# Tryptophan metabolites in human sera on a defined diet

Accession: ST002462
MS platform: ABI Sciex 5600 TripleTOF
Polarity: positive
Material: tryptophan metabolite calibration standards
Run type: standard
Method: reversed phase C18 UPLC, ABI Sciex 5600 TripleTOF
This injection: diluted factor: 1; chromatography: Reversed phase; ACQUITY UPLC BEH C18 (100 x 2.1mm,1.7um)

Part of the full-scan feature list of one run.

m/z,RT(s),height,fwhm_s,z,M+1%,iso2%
137.977,545,1.3e2,32,-,-,-
143.097,545,1.3e2,11,-,-,-
219.924,545,1.2e2,30,-,-,-
223.932,545,1.2e2,14,-,-,-
153.143,545,1.1e2,12,-,-,-
392.339,545,1.1e2,71,-,-,-
143.950,545,1.1e2,41,-,-,-
163.129,545,1.1e2,34,-,-,-
156.119,545,1.0e2,7,-,-,-
138.142,545,7.3e1,14,-,-,-
197.175,545,7.0e1,21,-,-,-
109.074,545,6.7e1,32,-,-,-
86.948,545,6.7e1,28,-,-,-
70.997,547,1.9e2,30,-,-,-
53.942,547,4.8e1,18,-,-,-
195.125,550,1.2e2,34,-,-,-
253.983,550,9.6e1,37,-,-,-
80.004,550,7.3e1,14,-,-,-
142.101,550,4.1e1,28,-,-,-
119.097,554,1.9e2,16,-,-,-
201.113,554,4.6e1,21,-,-,-
67.033,557,9.0e1,41,-,-,-
77.946,557,6.5e1,23,-,-,-
64.002,557,5.5e1,21,-,-,-
82.020,557,5.5e1,23,-,-,-
195.971,557,4.4e1,14,-,-,-
69.939,557,4.0e1,28,-,-,-
403.146,559,2.0e2,9,-,-,-
196.909,559,1.7e2,32,-,-,-
110.070,559,1.7e2,9,-,-,-
129.082,559,1.6e2,30,-,-,-
223.192,559,1.5e2,14,-,-,-
353.361,559,1.5e2,32,-,-,-
115.100,559,1.5e2,16,-,-,-
132.080,559,1.3e2,41,-,-,-
101.068,559,1.2e2,12,-,-,-
215.914,559,1.0e2,28,-,-,-
140.979,559,9.4e1,18,-,-,-
155.987,559,9.2e1,32,-,-,-
155.123,559,8.5e1,30,-,-,-
